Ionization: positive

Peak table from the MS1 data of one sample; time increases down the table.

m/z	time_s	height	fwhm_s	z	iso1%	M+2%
427.394	844	4.0e1	5	-	-	-
394.351	845	4.3e1	5	-	-	-
445.116	845	4.0e1	7	-	-	-
658.503	845	1.4e2	33	-	-	-
570.449	845	1.4e2	11	-	-	-
423.346	845	5.7e1	4	-	-	-
436.394	845	5.6e1	8	-	-	-
445.125	845	4.9e1	6	-	-	-
584.472	845	4.8e1	6	-	-	-
474.409	845	4.0e1	7	-	-	-
672.527	845	3.6e1	6	-	-	-
716.549	845	3.5e1	3	-	-	-
223.991	846	8.3e1	36	-	-	-
410.361	846	7.4e1	4	-	-	-
615.490	846	6.2e1	3	-	-	-
703.532	846	5.2e1	15	-	-	-
524.512	846	3.4e1	12	-	-	-
484.385	846	7.5e1	11	-	-	-
154.977	846	4.2e1	4	-	-	-
421.348	846	4.2e1	7	-	-	-
790.578	847	7.0e1	6	-	-	-
436.389	847	6.6e1	22	-	-	-
448.392	847	5.5e1	9	-	-	-
115.968	847	4.8e1	108	-	-	-
158.965	847	4.4e1	5	-	-	-
498.395	847	4.3e1	3	-	-	-
834.604	847	3.3e1	6	-	-	-
562.526	847	3.4e1	19	-	-	-
483.411	848	4.5e1	9	-	-	-
452.407	849	1.0e2	16	-	-	-
790.572	849	5.6e1	7	-	-	-
628.499	849	4.1e1	5	-	-	-
186.982	849	7.8e1	13	-	-	-
527.432	849	5.8e1	16	-	-	-
672.523	849	3.9e1	4	-	-	-
394.340	849	3.5e1	6	-	-	-
377.326	849	3.5e1	14	-	-	-
438.392	850	1.2e2	25	-	-	-
284.910	850	4.6e1	5	-	-	-
149.028	850	3.7e1	27	-	-	-
182.967	850	1.2e2	22	-	-	-
451.400	851	4.1e1	12	-	-	-
556.445	851	4.5e1	12	-	-	-
474.404	851	3.5e1	4	-	-	-
526.429	852	1.3e2	51	-	-	-
661.218	852	1.0e2	11	-	-	-
465.402	852	5.9e1	13	-	-	-
659.511	852	5.6e1	23	-	-	-
540.451	852	5.4e1	13	-	-	-
223.991	852	8.3e1	5	-	-	-
572.460	852	6.4e1	5	-	-	-
454.439	852	5.2e1	5	-	-	-
512.414	852	5.1e1	3	-	-	-
678.244	852	4.4e1	10	1	51	-
145.959	852	3.9e1	10	-	-	-
534.504	852	3.5e1	8	-	-	-
576.530	852	3.4e1	5	-	-	-
478.434	853	5.6e1	9	-	-	-
453.410	853	4.8e1	5	-	-	-
584.469	853	4.4e1	9	-	-	-
506.467	853	3.9e1	6	-	-	-
678.253	853	3.7e1	6	-	-	-
560.499	853	3.3e1	6	-	-	-
466.429	853	7.4e1	13	-	-	-
662.221	853	5.4e1	12	-	-	-
672.512	853	3.8e1	9	-	-	-
377.321	853	3.7e1	6	-	-	-
143.965	854	7.7e1	12	-	-	-
140.997	854	6.9e1	6	-	-	-
508.474	854	5.2e1	7	-	-	-
592.566	854	3.7e1	3	-	-	-
411.367	854	3.5e1	15	-	-	-
434.375	854	3.5e1	10	-	-	-
760.561	854	3.3e1	4	-	-	-
504.440	854	3.6e1	4	-	-	-
556.438	854	3.4e1	4	-	-	-
414.406	855	3.5e1	8	-	-	-
223.989	855	8.0e1	7	1	25	-
356.387	855	5.3e1	12	-	-	-
536.505	855	4.3e1	8	-	-	-
538.512	855	4.2e1	4	-	-	-
571.463	856	6.7e1	45	-	-	-
480.454	856	5.0e1	4	-	-	-
490.432	856	4.6e1	14	-	-	-
158.965	856	4.3e1	13	-	-	-
578.555	856	4.1e1	4	-	-	-
446.373	856	3.8e1	8	-	-	-
463.406	856	3.5e1	8	-	-	-
482.405	856	1.1e2	33	-	-	-
440.417	856	7.0e1	9	-	-	-
437.385	856	3.6e1	5	-	-	-
716.533	856	3.6e1	15	-	-	-
508.484	856	3.5e1	4	-	-	-
474.402	856	3.5e1	3	-	-	-
149.957	857	5.0e1	30	-	-	-
366.324	857	4.6e1	11	-	-	-
628.512	857	4.5e1	5	-	-	-
424.387	857	7.5e1	6	-	-	-
512.415	857	5.9e1	5	-	-	-
443.334	857	4.4e1	15	-	-	-
154.976	857	3.6e1	3	-	-	-
487.367	857	3.5e1	3	-	-	-
335.279	858	4.5e1	15	-	-	-
412.389	858	4.4e1	14	-	-	-
448.396	858	4.6e1	9	-	-	-
468.379	858	4.4e1	10	-	-	-
142.995	858	3.9e1	21	-	-	-
570.456	859	1.3e2	22	-	-	-
482.411	859	1.2e2	10	-	-	-
464.420	859	9.0e1	16	-	-	-
466.435	859	8.8e1	6	-	-	-
508.472	859	5.5e1	2	-	-	-
560.514	859	4.1e1	5	-	-	-
379.308	859	3.8e1	6	-	-	-
542.426	859	3.6e1	5	-	-	-
438.396	859	1.2e2	12	-	-	-
113.018	859	6.2e1	63	-	-	-
451.406	859	4.7e1	5	-	-	-
522.501	859	4.7e1	9	-	-	-
546.492	859	3.7e1	4	-	-	-
746.553	860	6.3e1	27	-	-	-
492.446	860	5.9e1	6	-	-	-
540.444	860	5.1e1	11	-	-	-
488.420	860	5.0e1	3	-	-	-
550.523	861	4.7e1	15	-	-	-
552.541	861	3.7e1	5	-	-	-
440.427	861	6.5e1	7	-	-	-
423.353	861	4.4e1	3	-	-	-
408.360	862	7.2e1	9	-	-	-
468.454	862	4.6e1	9	-	-	-
145.957	862	3.5e1	9	-	-	-
427.393	862	3.5e1	4	-	-	-
498.395	862	6.3e1	3	-	-	-
426.405	862	5.5e1	9	-	-	-
540.440	862	5.3e1	5	-	-	-
504.449	862	4.8e1	6	-	-	-
477.420	862	3.8e1	8	-	-	-
410.356	863	8.9e1	8	-	-	-
445.323	863	3.6e1	10	-	-	-
566.555	863	3.4e1	3	-	-	-
474.409	863	4.9e1	3	-	-	-
534.496	863	4.5e1	26	-	-	-
703.532	863	3.9e1	6	-	-	-
510.502	863	3.4e1	4	-	-	-
450.406	864	9.1e1	26	-	-	-
522.493	864	5.9e1	5	-	-	-
496.416	864	5.8e1	6	-	-	-
508.484	864	5.4e1	7	-	-	-
560.516	864	4.0e1	4	-	-	-
527.434	864	5.7e1	6	-	-	-
453.420	864	5.6e1	5	-	-	-
578.558	864	4.8e1	2	-	-	-
536.505	864	4.6e1	5	-	-	-
479.444	864	4.4e1	3	-	-	-
145.960	864	3.7e1	14	-	-	-
443.334	865	4.1e1	3	-	-	-
377.322	865	3.8e1	9	-	-	-
467.430	865	5.7e1	4	-	-	-
412.391	865	5.0e1	6	-	-	-
588.536	865	4.8e1	5	-	-	-
442.435	865	4.1e1	12	-	-	-
411.358	865	3.7e1	8	-	-	-
414.407	865	3.7e1	7	-	-	-
572.457	866	6.5e1	8	-	-	-
790.584	866	4.9e1	9	-	-	-
335.276	866	4.1e1	8	-	-	-
510.405	866	3.5e1	3	-	-	-
552.545	866	4.8e1	4	-	-	-
480.450	867	8.3e1	8	-	-	-
512.420	867	5.9e1	5	-	-	-
422.373	867	5.9e1	5	-	-	-
396.344	867	5.2e1	3	-	-	-
421.353	867	4.7e1	25	-	-	-
284.918	867	3.9e1	6	-	-	-
379.307	867	3.9e1	4	-	-	-
411.367	867	3.7e1	4	-	-	-
590.544	867	4.3e1	4	-	-	-
476.427	868	8.4e1	6	-	-	-
408.365	868	7.4e1	8	-	-	-
448.391	868	5.5e1	27	-	-	-
508.474	868	4.9e1	6	-	-	-
615.487	868	4.9e1	6	-	-	-
158.970	868	3.9e1	12	-	-	-
505.450	868	3.6e1	6	-	-	-
532.480	868	4.5e1	15	-	-	-
620.607	868	3.6e1	12	-	-	-
426.409	869	6.2e1	9	-	-	-
556.455	869	5.2e1	7	1	56	-
512.406	869	5.2e1	3	-	-	-
514.429	869	4.6e1	3	-	-	-
634.616	869	3.5e1	4	-	-	-
481.453	869	3.5e1	13	-	-	-
440.356	869	6.8e1	7	-	-	-
584.476	869	5.0e1	5	-	-	-
702.529	870	7.3e1	31	-	-	-
672.521	870	5.0e1	5	-	-	-
428.414	870	4.4e1	3	-	-	-
659.508	870	3.8e1	6	-	-	-
441.418	870	3.4e1	5	-	-	-
438.395	870	1.3e2	6	-	-	-
